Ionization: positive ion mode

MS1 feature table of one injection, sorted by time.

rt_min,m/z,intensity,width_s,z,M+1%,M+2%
1.32,138.970,2.4e1,12,-,-,-
1.32,223.987,2.3e1,7,-,-,-
1.33,177.054,3.5e1,6,-,-,-
1.34,379.840,2.5e1,3,-,-,-
1.34,187.981,2.5e1,5,-,-,-
1.34,388.843,2.4e1,8,-,-,-
1.35,201.968,4.3e1,5,-,-,-
1.35,382.841,4.2e1,28,-,-,-
1.35,384.841,3.7e1,7,-,-,-
1.35,341.001,2.5e1,6,-,-,-
1.36,382.835,4.0e1,5,-,-,-
1.36,380.837,3.9e1,10,-,-,-
1.36,144.963,2.8e1,14,-,-,-
1.37,117.959,6.4e1,11,-,-,-
1.38,116.955,4.9e1,12,-,-,-
1.38,382.970,2.6e1,11,-,-,-
1.39,130.047,2.7e1,8,-,-,-
1.39,433.859,2.5e1,5,-,-,-
1.40,454.991,3.9e1,7,-,-,-
1.40,125.965,4.1e1,16,-,-,-
1.41,139.986,8.4e1,18,-,-,-
1.41,133.031,7.2e1,8,-,-,-
1.41,185.983,3.8e1,8,-,-,-
1.41,290.985,2.4e1,6,-,-,-
1.42,182.963,7.8e1,17,-,-,-
1.42,523.903,3.0e1,4,-,-,-
1.42,104.053,2.9e1,7,-,-,-
1.43,521.894,3.4e1,3,-,-,-
1.43,411.008,3.2e1,5,-,-,-
1.43,157.972,3.0e1,10,-,-,-
1.44,233.056,7.4e1,7,-,-,-
1.44,204.963,3.3e1,5,-,-,-
1.44,137.963,3.3e1,23,-,-,-
1.44,130.967,3.1e1,21,-,-,-
1.44,414.004,3.0e1,4,-,-,-
1.44,422.965,2.8e1,13,-,-,-
1.45,162.021,4.5e1,8,-,-,-
1.45,251.069,4.1e1,10,-,-,-
1.45,177.051,3.0e1,8,-,-,-
1.46,129.017,8.1e1,12,-,-,-
1.46,384.837,3.4e1,7,-,-,-
1.46,146.957,3.1e1,7,-,-,-
1.47,482.102,8.1e1,6,-,-,-
1.47,100.507,4.4e1,14,-,-,-
1.47,424.967,3.7e1,7,-,-,-
1.48,438.974,5.1e1,5,-,-,-
1.48,426.974,2.9e1,6,-,-,-
1.48,149.021,2.5e1,6,-,-,-
1.48,138.975,2.5e1,5,-,-,-
1.48,359.938,2.4e1,4,-,-,-
1.48,432.874,2.4e1,4,-,-,-
1.49,287.969,7.7e1,12,-,-,-
1.49,442.972,6.0e1,7,-,-,-
1.49,139.001,4.9e1,11,-,-,-
1.49,296.952,4.8e1,7,-,-,-
1.49,438.967,4.5e1,7,-,-,-
1.49,454.986,3.4e1,3,-,-,-
1.49,230.986,3.0e1,16,-,-,-
1.49,433.970,2.9e1,4,-,-,-
1.49,138.969,2.9e1,12,-,-,-
1.50,294.958,8.4e1,12,-,-,-
1.50,437.969,7.3e1,4,-,-,-
1.50,125.968,4.3e1,8,-,-,-
1.50,383.835,3.9e1,9,-,-,-
1.50,664.108,3.8e1,5,-,-,-
1.50,188.977,2.8e1,9,-,-,-
1.50,178.987,2.5e1,6,-,-,-
1.50,568.863,2.5e1,5,-,-,-
1.51,154.966,6.5e1,23,-,-,-
1.51,117.963,6.4e1,7,-,-,-
1.51,123.054,4.9e1,7,-,-,-
1.51,386.838,3.6e1,12,-,-,-
1.51,139.987,8.1e1,7,-,-,-
1.51,380.834,3.8e1,9,-,-,-
1.51,204.964,2.9e1,5,-,-,-
1.51,290.984,2.8e1,8,-,-,-
1.51,388.844,2.5e1,5,-,-,-
1.52,147.941,7.0e1,3,-,-,-
1.52,687.003,4.8e1,4,-,-,-
1.52,381.840,2.4e1,7,-,-,-
1.53,223.062,4.0e1,9,-,-,-
1.54,384.843,3.7e1,8,-,-,-
1.55,361.949,6.7e1,9,-,-,-
1.55,683.999,3.4e1,8,1,44,-
1.56,443.985,4.5e1,4,-,-,-
1.56,145.047,4.1e1,8,-,-,-
1.56,380.841,3.4e1,8,-,-,-
1.56,683.989,2.9e1,6,1,53,-
1.56,535.888,2.6e1,4,-,-,-
1.56,277.026,8.9e1,8,-,-,-
1.56,177.051,4.3e1,6,-,-,-
1.56,127.038,2.9e1,12,-,-,-
1.57,734.032,4.5e1,8,-,-,-
1.57,364.958,4.3e1,5,-,-,-
1.57,455.846,4.3e1,3,-,-,-
1.57,682.987,4.0e1,9,-,-,-
1.57,216.957,3.1e1,3,-,-,-
1.57,700.007,2.7e1,3,-,-,-
1.58,359.095,5.6e1,7,-,-,-
1.58,706.006,3.5e1,5,-,-,-
1.58,718.016,3.5e1,5,-,-,-
1.58,147.067,2.9e1,6,-,-,-
1.58,149.024,2.8e1,10,-,-,-
1.58,317.982,2.5e1,4,-,-,-
1.59,294.972,7.5e1,3,-,-,-
1.59,255.987,6.5e1,6,-,-,-
1.59,147.929,4.6e1,5,-,-,-
1.59,952.999,3.9e1,5,1,54,74
1.59,948.047,3.7e1,5,-,-,-
1.59,130.049,3.3e1,8,-,-,-
1.59,690.005,3.3e1,3,-,-,-
1.59,263.011,3.0e1,5,-,-,-
1.59,641.858,2.7e1,5,-,-,-
1.59,409.008,2.6e1,3,-,-,-
1.60,476.002,9.1e1,7,-,-,-
1.60,931.014,8.8e1,6,1,39,69
1.60,292.988,7.8e1,6,-,-,-
1.60,732.039,7.1e1,8,1,24,-
1.60,253.962,5.4e1,6,-,-,-
1.60,467.962,5.2e1,6,-,-,-
1.60,460.018,4.8e1,5,-,-,-
1.60,214.968,4.7e1,6,-,-,-
1.60,184.017,4.3e1,7,-,-,-
1.60,532.973,4.2e1,8,-,-,-
1.60,398.043,3.9e1,4,-,-,-
1.60,639.857,3.6e1,7,-,-,-
1.60,325.073,3.4e1,6,-,-,-
1.60,853.044,3.3e1,4,-,-,-
1.60,322.971,2.9e1,5,-,-,-
1.60,513.965,2.8e1,5,-,-,-
1.60,636.848,2.5e1,7,-,-,-
1.61,416.009,7.4e1,9,-,-,-
1.61,499.956,4.9e1,6,-,-,-
1.61,394.003,4.2e1,8,-,-,-
1.61,233.969,4.1e1,7,-,-,-
1.61,331.922,4.0e1,4,-,-,-
1.61,443.993,3.4e1,3,-,-,-
1.61,490.969,2.9e1,5,-,-,-
1.61,851.064,2.9e1,5,-,-,-
1.61,687.004,2.8e1,3,-,-,-
1.61,309.087,2.7e1,5,-,-,-
1.61,635.860,2.5e1,5,-,-,-
1.62,253.958,7.5e1,7,-,-,-
1.62,198.040,6.1e1,7,-,-,-
1.62,465.970,5.0e1,7,-,-,-
1.62,637.016,4.3e1,5,-,-,-
1.62,454.835,4.1e1,6,-,-,-
1.62,298.085,3.8e1,16,-,-,-
1.62,129.032,3.4e1,3,-,-,-
1.62,293.989,3.3e1,10,-,-,-
1.62,297.943,3.2e1,9,-,-,-
1.62,449.844,3.1e1,10,-,-,-
1.62,853.061,2.6e1,5,-,-,-
1.62,466.974,2.6e1,4,-,-,-
1.62,168.045,2.3e1,6,-,-,-
1.62,492.969,8.7e1,6,-,-,-
1.62,130.046,5.3e1,8,-,-,-
1.62,261.055,3.9e1,9,-,-,-
1.62,382.831,3.8e1,6,-,-,-
1.62,223.065,3.6e1,4,-,-,-
1.62,380.074,3.1e1,7,-,-,-
1.62,187.944,3.0e1,5,-,-,-
1.63,132.047,3.9e1,8,-,-,-
1.63,415.010,3.6e1,6,-,-,-
1.63,236.949,2.8e1,12,-,-,-
1.64,217.956,5.2e1,11,-,-,-
1.64,197.048,2.9e1,2,-,-,-
1.65,223.062,3.5e1,12,-,-,-
1.65,361.954,3.0e1,5,-,-,-
1.67,297.084,6.9e1,5,-,-,-
1.67,281.047,5.2e1,4,1,31,-
1.68,224.971,7.8e1,13,-,-,-
1.68,451.842,4.3e1,11,-,-,-
1.69,224.967,8.0e1,8,-,-,-
1.69,149.932,5.1e1,15,-,-,-
1.69,453.840,4.6e1,12,-,-,-
1.69,171.969,4.3e1,6,-,-,-
1.69,226.968,2.5e1,5,-,-,-
1.69,364.953,2.5e1,6,-,-,-
1.70,231.973,9.7e1,13,-,-,-
1.70,169.973,9.5e1,13,-,-,-
1.70,185.970,9.5e1,14,-,-,-
1.70,187.968,6.1e1,5,-,-,-
1.70,450.842,5.4e1,13,-,-,-
1.70,183.959,4.7e1,10,-,-,-
1.70,214.968,4.3e1,5,-,-,-
1.70,137.962,3.3e1,7,-,-,-
1.70,455.848,3.3e1,5,-,-,-
1.71,261.052,4.6e1,5,-,-,-
1.71,258.976,4.4e1,8,-,-,-
1.71,382.839,3.4e1,7,-,-,-
1.71,188.974,3.2e1,7,-,-,-
1.71,340.994,2.9e1,6,-,-,-
1.71,139.960,2.7e1,6,-,-,-
1.72,137.967,3.1e1,3,-,-,-
1.73,177.054,3.5e1,7,-,-,-
1.73,470.142,2.5e1,4,-,-,-
1.73,146.957,2.4e1,13,-,-,-
1.75,380.839,4.9e1,10,-,-,-
1.75,227.974,3.9e1,4,-,-,-
1.75,102.128,3.7e1,5,-,-,-
1.75,381.837,3.2e1,3,-,-,-
1.76,384.839,3.7e1,8,-,-,-
1.77,182.961,7.5e1,25,-,-,-
1.77,147.938,7.2e1,6,-,-,-
1.77,124.039,4.4e1,3,-,-,-
1.77,386.838,3.8e1,8,-,-,-
1.78,270.094,8.0e1,4,-,-,-
1.78,133.972,2.5e1,6,-,-,-
1.78,138.975,5.1e1,6,-,-,-
1.78,125.964,4.4e1,7,-,-,-
1.78,116.953,3.9e1,14,-,-,-
1.79,149.931,4.8e1,5,-,-,-
1.80,287.964,3.7e1,6,-,-,-
1.80,411.011,2.4e1,4,-,-,-
1.81,189.954,5.3e1,7,-,-,-
1.81,125.968,3.8e1,13,-,-,-
1.82,218.963,7.7e1,7,-,-,-
1.82,454.855,3.3e1,4,-,-,-
1.82,258.974,3.0e1,6,-,-,-
1.82,161.969,2.6e1,11,-,-,-
1.83,199.938,5.1e1,8,-,-,-
1.83,281.049,4.8e1,11,-,-,-
1.83,420.846,4.2e1,4,-,-,-
1.83,305.991,2.3e1,5,-,-,-
1.84,254.981,9.8e1,5,-,-,-
1.84,143.996,4.4e1,5,-,-,-
1.84,422.848,2.6e1,3,-,-,-
1.84,407.996,9.3e1,5,-,-,-
1.84,165.053,6.3e1,6,-,-,-
1.84,220.959,4.8e1,4,-,-,-
1.84,219.971,4.3e1,6,-,-,-
1.84,226.984,4.2e1,7,-,-,-
1.84,452.854,3.4e1,3,-,-,-
1.84,419.843,3.1e1,4,-,-,-
1.84,461.883,2.9e1,5,-,-,-
1.85,294.970,5.3e1,6,-,-,-
1.85,307.071,5.3e1,3,-,-,-
1.85,188.987,2.5e1,4,-,-,-
1.86,290.975,5.8e1,5,-,-,-
1.86,241.153,2.9e1,14,-,-,-
1.87,147.929,4.8e1,4,-,-,-
1.87,417.850,2.8e1,7,-,-,-
1.89,186.953,8.1e1,9,-,-,-
1.89,318.059,5.7e1,5,-,-,-
1.89,297.079,5.6e1,18,-,-,-
1.89,177.051,3.8e1,10,-,-,-
1.90,140.949,4.0e1,16,-,-,-
1.90,379.835,2.9e1,6,-,-,-
1.91,125.964,4.1e1,5,-,-,-
1.92,133.104,4.9e1,4,-,-,-
1.92,281.046,4.2e1,4,-,-,-
1.92,381.832,3.1e1,7,-,-,-
1.92,388.834,2.8e1,10,-,-,-
1.93,268.100,4.7e1,3,-,-,-
1.93,116.952,2.8e1,6,-,-,-
1.93,101.505,2.7e1,7,-,-,-
1.94,382.835,5.6e1,6,-,-,-
1.94,121.063,5.0e1,7,-,-,-
1.94,300.859,2.8e1,8,-,-,-
1.94,103.963,2.5e1,29,-,-,-
1.94,385.835,3.8e1,10,-,-,-
1.94,149.026,2.6e1,8,-,-,-
1.95,383.835,4.7e1,3,-,-,-
1.95,378.838,2.4e1,4,-,-,-
1.96,210.062,7.7e1,3,-,-,-
1.96,192.051,7.4e1,4,-,-,-
1.96,160.078,5.9e1,3,-,-,-
1.96,425.017,5.2e1,3,-,-,-
1.96,384.833,4.6e1,6,-,-,-
1.96,372.111,3.9e1,4,-,-,-
1.96,511.984,2.9e1,4,-,-,-
1.97,505.992,4.9e1,3,-,-,-
1.97,428.027,4.6e1,4,-,-,-
1.98,185.983,3.3e1,5,-,-,-
1.99,147.048,4.6e1,5,-,-,-
1.99,149.930,4.1e1,5,-,-,-
2.00,284.092,3.2e1,5,-,-,-
2.00,140.952,6.9e1,11,-,-,-
2.00,185.988,3.5e1,6,-,-,-
2.00,152.055,3.2e1,3,-,-,-
2.00,146.062,2.3e1,9,-,-,-
2.01,382.839,4.9e1,6,-,-,-
2.01,201.975,2.9e1,13,-,-,-
2.03,126.964,2.6e1,12,-,-,-
2.03,343.814,2.4e1,4,-,-,-
2.04,140.035,8.2e1,5,-,-,-
2.04,182.963,7.6e1,7,-,-,-
2.04,147.936,6.2e1,8,-,-,-
2.05,281.050,3.8e1,9,-,-,-
2.05,116.950,2.6e1,10,-,-,-
2.05,241.149,2.5e1,5,-,-,-
2.05,126.969,3.1e1,8,-,-,-
2.06,385.829,3.4e1,6,-,-,-
2.06,298.856,2.4e1,10,-,-,-
2.07,383.836,4.8e1,25,-,-,-
2.07,382.832,3.8e1,3,-,-,-
2.08,281.046,3.5e1,19,-,-,-
2.09,138.978,7.2e1,22,-,-,-
2.09,111.019,2.5e1,2,-,-,-
2.10,114.958,8.9e1,73,-,-,-
2.10,130.966,5.4e1,24,-,-,-
2.10,195.066,3.4e1,7,-,-,-
2.10,142.961,2.6e1,4,-,-,-
2.10,112.957,2.4e1,9,-,-,-
2.13,382.837,5.5e1,10,-,-,-
2.13,384.831,5.0e1,4,-,-,-
2.13,124.037,2.5e1,4,-,-,-
2.14,140.953,6.4e1,4,-,-,-
2.14,379.832,2.5e1,5,-,-,-
2.15,128.951,7.0e1,89,-,-,-
2.16,243.931,8.1e1,5,-,-,-
2.16,154.966,7.8e1,37,-,-,-
2.16,380.838,5.4e1,12,-,-,-
2.16,125.964,5.3e1,40,-,-,-
2.16,297.075,5.1e1,5,-,-,-
2.16,245.929,4.2e1,5,-,-,-
2.16,379.836,2.8e1,11,-,-,-
2.16,163.988,2.3e1,3,-,-,-
2.16,147.942,8.8e1,6,-,-,-
2.16,182.964,7.8e1,13,-,-,-
2.16,140.951,7.6e1,32,-,-,-
2.16,112.016,6.0e1,5,-,-,-
2.16,386.835,4.4e1,3,-,-,-
2.17,142.990,7.0e1,75,-,-,-
2.17,384.837,4.8e1,6,-,-,-
2.18,137.964,5.4e1,34,-,-,-
2.21,182.960,6.9e1,3,-,-,-
2.21,135.969,2.6e1,28,-,-,-
2.22,133.974,4.5e1,24,-,-,-
2.22,418.129,3.4e1,5,-,-,-
2.22,188.973,2.7e1,5,-,-,-
2.23,384.833,3.8e1,5,-,-,-
2.24,298.860,2.4e1,6,-,-,-
2.26,177.052,3.5e1,20,-,-,-
2.27,286.136,5.5e1,6,-,-,-
2.27,385.837,3.6e1,3,-,-,-
2.27,381.833,3.1e1,5,-,-,-
2.27,159.963,2.4e1,24,-,-,-
2.29,439.059,5.3e1,4,-,-,-
2.29,156.138,4.8e1,5,-,-,-
2.29,386.836,4.2e1,5,-,-,-
2.29,403.009,2.9e1,4,-,-,-
2.29,229.994,2.3e1,3,-,-,-
2.30,380.838,4.3e1,3,-,-,-
2.30,133.975,4.0e1,8,-,-,-
2.30,126.967,2.8e1,7,-,-,-
2.31,247.985,7.4e1,6,-,-,-
2.31,540.133,4.9e1,4,-,-,-
2.32,249.984,3.9e1,6,-,-,-
2.33,131.011,4.3e1,4,-,-,-
2.33,129.036,3.6e1,6,-,-,-
2.33,184.016,3.0e1,5,-,-,-
2.33,130.967,5.5e1,13,-,-,-
2.33,180.063,4.4e1,3,-,-,-
2.34,209.041,9.8e1,4,-,-,-
2.34,381.840,3.0e1,5,-,-,-
2.34,101.039,2.5e1,4,-,-,-
2.34,377.841,2.3e1,6,-,-,-
2.35,116.952,2.8e1,9,-,-,-
2.35,108.961,2.6e1,6,-,-,-
2.36,192.999,9.8e1,3,-,-,-
2.37,185.998,6.2e1,3,-,-,-
2.38,380.833,3.9e1,6,-,-,-
2.38,135.967,2.5e1,5,-,-,-
2.39,384.831,4.2e1,9,-,-,-
2.39,149.021,3.5e1,11,-,-,-
2.40,147.936,6.0e1,6,-,-,-
2.40,298.864,2.4e1,8,-,-,-
2.42,182.962,7.9e1,20,-,-,-
2.42,385.834,4.3e1,8,-,-,-
2.43,112.956,2.5e1,5,-,-,-
2.44,266.146,5.4e1,3,-,-,-
2.44,149.932,5.3e1,31,-,-,-
2.44,386.833,4.4e1,7,-,-,-
2.44,382.840,4.3e1,8,-,-,-
2.44,385.840,2.9e1,5,-,-,-
2.44,380.841,5.1e1,5,-,-,-
2.44,145.051,3.3e1,10,-,-,-
2.44,379.837,2.5e1,8,-,-,-
2.45,521.976,6.6e1,3,-,-,-
2.45,177.052,4.3e1,10,-,-,-
2.45,395.190,2.4e1,5,-,-,-
2.48,524.972,7.8e1,10,-,-,-
2.49,131.048,4.8e1,4,-,-,-
2.49,185.984,2.9e1,8,-,-,-
2.49,149.059,2.5e1,3,-,-,-
2.50,521.972,7.7e1,5,-,-,-
2.50,149.025,3.1e1,8,-,-,-
2.50,552.963,2.5e1,9,-,-,-
2.51,417.116,3.3e1,4,-,-,-
2.51,526.965,3.2e1,7,-,-,-
2.51,116.955,2.9e1,5,-,-,-
2.52,534.959,1.0e2,8,-,-,-
2.52,319.996,3.3e1,2,-,-,-
2.52,369.104,3.2e1,6,-,-,-
2.52,237.026,2.5e1,8,-,-,-
2.53,523.983,5.5e1,3,-,-,-
2.53,401.097,3.1e1,6,-,-,-
2.53,156.988,2.4e1,5,-,-,-
